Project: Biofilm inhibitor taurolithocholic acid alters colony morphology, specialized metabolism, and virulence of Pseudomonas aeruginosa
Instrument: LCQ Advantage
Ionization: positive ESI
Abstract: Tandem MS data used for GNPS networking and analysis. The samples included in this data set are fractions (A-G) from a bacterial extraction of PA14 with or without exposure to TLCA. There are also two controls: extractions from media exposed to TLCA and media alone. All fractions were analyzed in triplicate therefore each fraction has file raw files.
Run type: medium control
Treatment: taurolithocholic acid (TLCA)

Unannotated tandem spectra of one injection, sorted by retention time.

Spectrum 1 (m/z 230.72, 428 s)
{"data": [[182.00,100.0],[181.02,51.1],[183.16,11.3]]}

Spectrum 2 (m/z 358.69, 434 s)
{"data": [[341.23,100.0],[313.39,88.0],[285.79,52.6],[301.99,51.7],[262.71,30.2],[175.04,29.6],[337.76,27.1],[325.69,24.1],[343.30,19.3],[114.07,14.4],[331.04,12.6],[306.95,12.5],[322.47,11.6],[330.39,9.0],[329.70,6.7],[336.92,5.0]]}

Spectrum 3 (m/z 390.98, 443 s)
{"data": [[148.99,100.0],[278.62,74.6],[166.80,46.5],[260.41,15.3],[261.58,13.2],[304.92,10.7],[336.17,9.8],[277.36,9.5],[271.82,8.8],[371.96,7.4],[298.60,7.2],[384.35,6.6],[372.66,6.3],[387.20,6.2],[361.38,5.9],[224.98,5.4],[355.16,5.3],[337.40,4.7]]}

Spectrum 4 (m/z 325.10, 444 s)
{"data": [[307.48,100.0],[276.07,51.7],[280.16,47.4],[295.14,47.2],[281.29,31.8],[279.54,31.4],[278.50,31.2],[297.11,26.1],[325.48,24.2],[208.85,18.0],[304.55,13.0],[204.40,10.3],[211.76,10.1],[314.33,5.9],[288.97,5.4]]}

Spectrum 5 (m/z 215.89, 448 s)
{"data": [[198.93,100.0],[201.37,35.3],[196.79,34.2],[198.24,33.0],[178.47,27.7],[126.72,25.9],[204.46,23.3],[216.06,21.9],[159.67,20.1],[113.27,20.0],[158.82,15.9],[142.62,14.4],[110.78,13.4],[183.69,8.6],[120.85,7.0],[108.78,6.6],[184.52,6.2],[69.92,4.8],[133.82,4.7],[182.92,4.2]]}

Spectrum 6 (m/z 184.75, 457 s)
{"data": [[139.86,100.0],[156.82,74.5],[85.87,38.4],[166.91,21.2],[139.05,16.1],[128.90,11.5],[167.64,6.9]]}

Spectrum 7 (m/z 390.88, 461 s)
{"data": [[278.74,100.0],[149.01,72.1],[166.71,56.4],[260.65,15.5],[256.56,8.7],[345.77,8.6],[346.49,8.6],[216.91,8.2],[276.47,6.7],[284.13,6.2],[289.02,6.1],[259.75,6.0],[361.18,5.9],[281.94,5.6],[372.55,5.6],[362.46,5.3],[120.77,5.3],[146.90,5.0],[320.76,4.6],[197.22,4.3]]}

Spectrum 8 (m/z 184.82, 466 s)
{"data": [[139.88,100.0],[156.92,36.5],[85.91,26.8],[166.80,19.9],[139.24,11.5],[128.88,7.7],[141.76,5.1],[152.78,5.0],[167.57,4.8],[111.81,4.6],[148.75,4.5],[154.30,4.1]]}

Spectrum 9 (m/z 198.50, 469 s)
{"data": [[169.86,100.0],[180.94,35.8],[69.81,30.3],[179.70,22.8],[86.03,22.5],[162.43,17.9],[182.53,11.3],[155.22,10.5],[120.79,10.3],[151.97,9.3],[166.70,8.8],[184.32,7.5],[164.81,4.4],[95.03,4.3]]}

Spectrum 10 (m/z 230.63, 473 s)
{"data": [[158.01,100.0],[181.10,76.3],[181.87,74.3],[213.05,64.3],[229.11,41.4],[182.96,40.3],[202.81,38.9],[213.88,30.4],[144.37,26.5],[150.04,21.8],[212.07,21.1],[146.83,20.1],[184.89,18.7],[155.44,10.5],[186.73,10.1],[187.77,9.6],[200.50,5.9],[194.89,4.5]]}

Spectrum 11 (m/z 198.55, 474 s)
{"data": [[139.00,100.0],[180.72,98.5],[110.91,51.3],[169.88,42.7],[162.86,28.7],[95.04,26.0],[166.63,24.0],[182.85,20.7],[150.97,20.1],[129.00,19.4],[149.54,18.6],[181.71,18.5],[165.93,17.3],[152.45,16.8],[198.76,14.2],[114.85,13.3],[141.75,13.0],[70.96,12.1],[130.72,9.6],[120.90,8.3],[183.52,6.9],[113.93,6.5],[160.79,5.4]]}

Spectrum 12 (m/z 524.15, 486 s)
{"data": [[314.06,100.0],[341.06,29.8],[198.94,20.3],[435.31,18.0],[415.91,14.1],[323.08,13.0],[462.25,11.8],[506.10,11.0],[244.45,10.9],[504.54,10.2],[512.16,9.6],[406.02,8.6],[325.88,8.2],[156.84,6.8],[199.95,6.7],[280.68,6.5],[508.22,6.3],[353.03,6.2],[285.96,6.1],[278.82,5.5],[377.03,5.2],[403.80,5.1],[248.89,5.1],[213.72,5.0],[360.91,5.0],[452.58,5.0],[381.39,4.7],[513.93,4.5]]}

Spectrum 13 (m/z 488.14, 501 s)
{"data": [[244.04,100.0],[244.80,85.4],[340.93,62.6],[469.34,37.6],[216.89,32.5],[439.70,24.0],[470.08,17.4],[380.87,16.7],[370.76,14.9],[348.24,14.8],[260.95,12.8],[341.76,10.5],[370.13,9.7],[372.74,9.6],[147.03,9.1],[442.15,9.1],[231.75,8.2],[234.97,7.8],[453.27,7.6],[427.26,7.3],[201.02,7.0],[358.90,5.4],[425.08,5.0],[404.41,4.9],[324.70,4.7],[299.78,4.5]]}

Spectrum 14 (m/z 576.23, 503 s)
{"data": [[557.08,100.0],[470.10,72.7],[331.01,33.1],[558.12,25.6],[471.24,22.4],[539.85,16.9],[539.07,11.2],[427.99,11.1],[452.92,9.8],[480.93,9.4],[442.18,9.1],[215.91,8.0],[225.82,7.6],[513.05,7.1],[314.94,7.0],[443.14,6.8],[541.88,6.7],[544.33,5.7],[322.99,5.3],[556.38,5.0],[242.80,4.8],[430.11,4.8],[460.10,4.5],[559.05,4.3],[547.03,4.0],[359.02,4.0]]}

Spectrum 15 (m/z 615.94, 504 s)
{"data": [[580.33,100.0],[551.32,75.7],[540.63,52.3],[459.05,50.8],[554.35,47.3],[597.17,43.5],[559.20,40.4],[587.13,37.6],[396.82,33.4],[545.89,33.0],[467.22,27.4],[443.24,25.3],[598.27,23.2],[518.19,20.1],[440.06,19.8],[583.68,17.9],[361.08,16.5],[483.70,14.6],[438.92,14.2],[530.09,13.7],[585.18,13.5],[244.77,12.0],[368.82,11.6],[595.17,6.7]]}

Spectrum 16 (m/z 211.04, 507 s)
{"data": [[182.93,100.0],[194.05,27.7],[69.87,22.9],[154.89,14.7],[165.92,11.6],[210.92,7.4],[148.97,6.6]]}

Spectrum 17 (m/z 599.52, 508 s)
{"data": [[599.22,100.0],[502.21,39.0],[439.26,19.5],[582.22,18.7],[467.21,18.5],[583.30,8.1],[484.07,7.8],[503.09,6.5],[369.16,5.9],[484.99,5.4],[424.92,4.4],[539.29,4.1],[182.87,3.9],[535.92,3.7],[439.99,3.7],[337.13,3.5],[425.63,2.9],[301.96,2.9],[311.61,2.8],[379.14,2.7],[456.28,2.5],[556.23,2.4],[423.90,2.4],[468.28,2.1],[263.15,2.1],[441.95,2.1],[449.92,2.0],[443.07,2.0]]}

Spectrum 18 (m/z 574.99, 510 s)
{"data": [[557.10,100.0],[470.09,76.1],[330.92,38.2],[428.02,24.6],[244.80,17.3],[358.94,15.7],[453.07,15.6],[496.10,14.0],[540.31,12.3],[323.04,12.3],[539.12,11.0],[410.68,9.9],[512.55,9.8],[442.15,9.5],[225.80,9.2],[530.01,9.1],[216.85,7.4],[341.93,6.7],[506.82,5.8],[553.51,5.6],[226.98,5.5],[558.29,5.2],[428.77,5.2],[312.79,5.0],[407.89,4.8],[366.03,4.7],[542.99,4.7],[555.88,4.6]]}

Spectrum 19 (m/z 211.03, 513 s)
{"data": [[182.93,100.0],[193.97,31.1],[69.85,17.9],[154.89,13.4],[165.99,10.0],[211.00,6.8]]}

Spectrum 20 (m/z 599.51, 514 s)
{"data": [[599.24,100.0],[502.20,33.6],[582.19,23.7],[439.32,17.1],[557.09,11.0],[467.03,10.6],[554.28,9.4],[456.31,7.6],[484.27,7.3],[485.06,6.2],[442.88,5.6],[368.95,3.3],[503.11,2.9],[534.57,2.8],[590.25,2.8],[397.64,2.6],[183.23,2.6],[440.34,2.4],[388.31,2.1],[583.20,2.1],[304.09,2.0],[301.75,1.9],[538.09,1.9],[558.22,1.6],[424.76,1.6],[245.80,1.4],[468.01,1.4],[449.17,1.4]]}

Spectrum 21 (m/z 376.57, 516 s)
{"data": [[289.96,100.0],[329.86,63.8],[357.58,57.3],[328.13,46.3],[231.10,45.6],[362.09,42.5],[267.69,39.3],[352.85,33.0],[211.15,32.9],[288.65,27.0],[296.18,25.2],[292.89,24.4],[244.88,23.2],[155.92,22.2],[301.14,18.5],[251.15,18.4],[348.67,16.6],[362.91,13.3],[315.60,11.7],[272.81,11.5],[366.48,11.0],[246.81,9.0],[343.06,5.9],[359.00,5.6]]}

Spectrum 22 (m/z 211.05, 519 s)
{"data": [[182.93,100.0],[193.98,34.8],[69.82,18.5],[154.91,13.7],[210.94,9.0],[165.95,8.5]]}

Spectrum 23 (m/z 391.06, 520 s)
{"data": [[148.99,100.0],[278.64,73.6],[166.73,47.9],[260.52,27.4],[373.05,19.7],[391.14,17.9],[293.56,13.3],[372.02,10.4],[274.96,9.3],[335.67,5.9],[377.36,5.4],[276.05,5.0],[280.03,4.8],[264.66,4.5],[179.85,4.5],[389.32,4.3],[212.85,4.3],[345.56,4.2]]}

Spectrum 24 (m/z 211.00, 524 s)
{"data": [[182.91,100.0],[194.00,20.4],[154.90,12.9],[69.84,11.8],[210.95,7.9],[166.01,5.2],[137.97,4.5]]}

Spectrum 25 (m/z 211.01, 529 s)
{"data": [[182.93,100.0],[194.03,22.6],[154.92,15.8],[69.84,15.2],[211.00,6.5],[137.95,6.3],[165.92,5.3]]}

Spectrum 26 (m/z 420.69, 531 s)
{"data": [[296.82,100.0],[370.04,76.7],[412.39,74.7],[328.73,59.0],[332.69,56.6],[290.20,53.9],[393.65,35.5],[334.19,32.1],[206.97,29.5],[398.15,27.4],[306.45,23.5],[405.76,22.4],[388.85,14.5],[387.98,14.4],[305.03,13.0],[232.96,12.3],[401.82,10.4],[390.59,5.2]]}

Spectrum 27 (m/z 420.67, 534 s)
{"data": [[261.01,100.0],[360.24,62.8],[246.74,59.9],[402.93,56.3],[228.57,53.2],[192.55,44.1],[364.58,38.0],[226.84,21.6],[248.19,19.8],[290.21,19.1],[155.60,17.9],[145.97,15.9],[404.99,15.7],[391.23,15.7],[260.37,11.8],[358.84,11.7],[370.11,11.2],[172.68,11.1]]}

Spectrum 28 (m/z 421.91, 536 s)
{"data": [[404.10,100.0],[305.99,95.9],[168.11,68.3],[286.18,61.4],[393.62,53.6],[422.13,40.9],[323.20,33.5],[412.95,27.5],[366.17,26.4],[293.16,25.6],[307.08,24.2],[242.87,23.1],[421.53,20.0],[387.73,19.7],[268.81,18.6],[229.09,11.4],[414.05,9.4]]}

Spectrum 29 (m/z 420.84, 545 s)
{"data": [[420.82,100.0],[210.84,78.1],[333.91,69.5],[211.67,57.7],[375.51,38.2],[374.67,28.7],[305.19,28.1],[231.97,22.6],[373.89,19.4],[263.00,18.5],[401.25,15.2],[382.30,14.4],[377.81,14.2],[401.95,13.2],[246.72,10.0],[195.17,9.7],[357.19,8.0],[352.21,6.6],[392.33,5.5]]}

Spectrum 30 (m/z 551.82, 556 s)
{"data": [[390.79,100.0],[536.29,75.7],[473.31,60.5],[537.86,59.1],[419.94,45.2],[407.38,38.1],[485.30,33.7],[399.82,32.6],[534.52,31.3],[459.85,29.1],[351.62,29.0],[516.76,26.4],[358.60,25.3],[533.59,25.2],[307.84,23.0],[551.44,21.3],[506.83,20.5],[479.60,20.0],[208.93,19.2],[408.23,17.0],[357.79,15.5],[452.04,10.7],[522.84,10.3],[236.04,9.6],[342.21,9.3],[356.72,8.1],[490.24,5.1]]}

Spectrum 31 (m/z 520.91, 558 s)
{"data": [[492.62,100.0],[491.51,19.4],[506.51,15.0],[509.71,13.9],[328.26,12.1],[327.35,6.1],[298.49,4.8],[462.53,4.4],[515.40,4.0]]}

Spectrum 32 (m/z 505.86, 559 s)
{"data": [[312.50,100.0],[330.43,59.9],[326.69,20.5],[329.65,19.6],[344.24,15.6],[313.50,11.2],[331.49,6.5],[328.55,6.1],[294.98,4.9],[311.61,4.9]]}

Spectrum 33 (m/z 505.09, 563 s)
{"data": [[312.48,100.0],[330.23,82.8],[326.46,19.8],[344.41,16.9],[328.99,14.2],[343.67,13.9],[311.45,13.8],[327.73,7.2],[284.58,7.0],[476.20,6.7],[504.89,4.0]]}

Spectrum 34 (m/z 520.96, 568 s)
{"data": [[492.48,100.0],[328.45,26.8],[506.68,16.5],[509.39,9.6],[491.10,9.1],[473.90,7.5],[310.80,5.7],[505.48,4.7]]}

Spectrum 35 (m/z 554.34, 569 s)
{"data": [[536.10,100.0],[468.10,66.9],[549.32,60.0],[539.85,38.1],[362.20,37.2],[420.85,35.7],[518.79,29.5],[343.68,25.7],[422.93,24.2],[441.01,24.0],[399.61,23.2],[382.19,22.4],[360.23,22.1],[539.15,21.9],[283.89,21.6],[538.02,19.5],[325.24,17.0],[320.16,16.6],[291.04,14.8],[376.92,11.9],[425.95,10.0],[293.20,8.3],[356.55,8.3],[244.84,7.0],[381.40,6.8],[447.94,6.4],[238.86,6.0],[243.86,5.9]]}

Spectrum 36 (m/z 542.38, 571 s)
{"data": [[527.77,100.0],[532.68,89.2],[349.98,85.2],[510.53,70.8],[524.18,69.7],[496.63,65.0],[520.81,52.6],[331.72,50.9],[424.32,48.8],[500.35,39.7],[433.91,36.0],[484.46,35.3],[427.00,32.9],[284.97,30.2],[293.92,29.9],[479.96,28.6],[542.11,27.1],[475.65,26.4],[479.01,25.0],[352.83,24.0],[256.85,23.1],[495.96,22.9],[367.08,21.4],[432.00,20.8],[321.67,19.8],[499.20,17.0],[465.55,16.3],[478.00,15.4]]}

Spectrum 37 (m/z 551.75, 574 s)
{"data": [[537.74,100.0],[533.25,64.2],[543.23,45.1],[380.84,43.5],[426.93,40.0],[358.29,39.5],[529.05,38.4],[534.47,37.8],[259.75,33.2],[432.04,26.6],[387.94,26.0],[538.97,23.4],[457.91,21.6],[237.80,17.5],[189.24,17.1],[308.07,16.7],[340.83,14.5],[342.95,13.9],[522.25,10.4],[258.13,9.9],[480.08,9.8],[436.31,9.6],[233.24,9.6],[512.75,8.8],[198.79,8.5],[523.93,5.3]]}

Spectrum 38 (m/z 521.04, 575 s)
{"data": [[492.65,100.0],[491.82,44.5],[328.38,30.7],[506.47,26.5],[474.06,14.3],[490.78,9.1],[505.46,8.3],[463.48,7.8],[310.89,5.8],[325.83,4.5],[342.15,4.1],[508.03,4.1],[350.15,4.0]]}

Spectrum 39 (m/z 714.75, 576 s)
{"data": [[670.23,100.0],[472.04,92.9],[658.26,47.1],[714.37,44.7],[660.09,44.3],[203.81,42.5],[521.62,37.5],[569.17,22.3],[696.10,20.8],[657.24,20.3],[468.99,19.7],[483.73,18.5],[374.81,17.0],[578.77,16.6],[532.84,14.0],[600.16,11.1],[423.23,9.9],[357.18,5.1]]}

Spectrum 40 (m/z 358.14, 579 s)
{"data": [[335.22,100.0],[348.96,77.9],[316.49,68.8],[341.11,47.0],[330.28,46.3],[339.98,43.8],[314.09,42.9],[300.35,27.7],[148.96,22.4],[245.59,19.2],[313.49,16.8],[116.13,15.3],[326.59,12.8],[343.05,10.5],[312.86,9.2],[228.80,5.8]]}

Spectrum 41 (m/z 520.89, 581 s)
{"data": [[492.43,100.0],[328.26,24.4],[473.83,10.9],[389.94,10.4],[506.41,10.3],[373.93,7.9],[324.88,6.7],[409.69,6.6],[410.86,6.2],[367.59,6.1],[309.54,5.5],[483.85,5.5],[503.85,5.4],[299.81,5.3],[497.50,5.2],[327.21,5.2],[509.83,4.9],[342.54,4.3]]}

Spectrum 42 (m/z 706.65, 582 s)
{"data": [[512.54,100.0],[527.23,97.6],[673.77,73.5],[684.42,67.3],[401.40,63.8],[688.96,63.3],[594.22,56.7],[453.82,55.7],[428.16,54.7],[592.81,51.9],[597.62,51.0],[587.15,48.8],[513.26,45.8],[688.05,40.8],[620.13,40.6],[561.53,36.1],[466.31,33.1],[560.05,29.4],[497.00,23.6],[657.89,20.0],[495.40,18.0],[691.79,15.0],[513.99,13.7],[706.35,12.9],[297.25,11.0],[531.24,9.5],[669.96,8.1],[562.98,7.7]]}

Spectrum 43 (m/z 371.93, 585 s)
{"data": [[256.86,100.0],[228.72,35.7],[200.82,20.7],[274.82,7.2],[256.09,4.1]]}

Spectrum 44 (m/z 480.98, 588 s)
{"data": [[423.66,100.0],[397.19,53.6],[406.33,42.0],[348.98,39.9],[443.70,37.8],[330.20,37.0],[330.89,33.7],[462.06,26.7],[432.35,20.5],[433.25,19.7],[430.11,19.6],[359.80,18.4],[179.03,18.4],[442.96,17.6],[311.97,15.5],[396.02,14.4],[481.22,14.3],[366.75,13.8],[408.40,13.6],[270.18,12.2],[434.90,11.8],[318.74,9.8],[366.08,9.8],[363.93,8.4],[272.26,5.8],[452.30,4.8]]}

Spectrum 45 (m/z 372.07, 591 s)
{"data": [[256.85,100.0],[228.72,29.4],[200.75,20.2],[256.10,5.8],[274.90,5.2]]}

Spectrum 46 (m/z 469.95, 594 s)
{"data": [[442.07,100.0],[470.21,63.4],[453.23,27.6],[251.00,27.5],[396.36,20.1],[329.00,19.0],[405.35,16.3],[384.98,15.7],[424.48,14.6],[338.84,14.6],[410.21,9.9],[226.06,9.5],[175.68,8.9],[425.93,8.4],[397.02,7.1],[434.01,7.0],[333.40,6.7],[452.19,6.4],[451.45,5.3],[273.69,5.0],[259.86,4.2]]}

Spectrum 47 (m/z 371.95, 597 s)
{"data": [[256.84,100.0],[228.83,32.2],[200.78,20.4]]}

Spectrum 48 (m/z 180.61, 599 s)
{"data": [[162.80,100.0],[152.90,30.2],[122.88,22.9],[137.68,19.3],[133.67,14.3],[180.93,11.1],[138.80,10.1],[86.47,4.4],[148.91,4.3],[121.24,4.1]]}

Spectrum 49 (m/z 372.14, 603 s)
{"data": [[256.84,100.0],[228.81,30.1],[200.76,19.3]]}

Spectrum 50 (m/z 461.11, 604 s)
{"data": [[229.07,100.0],[298.05,70.1],[461.00,44.1],[242.19,20.2],[332.81,19.2],[424.91,17.5],[428.70,15.4],[223.08,14.8],[442.47,13.6],[396.02,13.4],[374.88,7.8],[393.89,6.8],[348.26,6.8],[416.26,6.7],[447.04,4.7],[385.13,4.3],[254.24,4.0]]}

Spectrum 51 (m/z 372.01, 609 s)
{"data": [[256.83,100.0],[228.77,31.8],[200.78,17.8],[274.79,4.8]]}
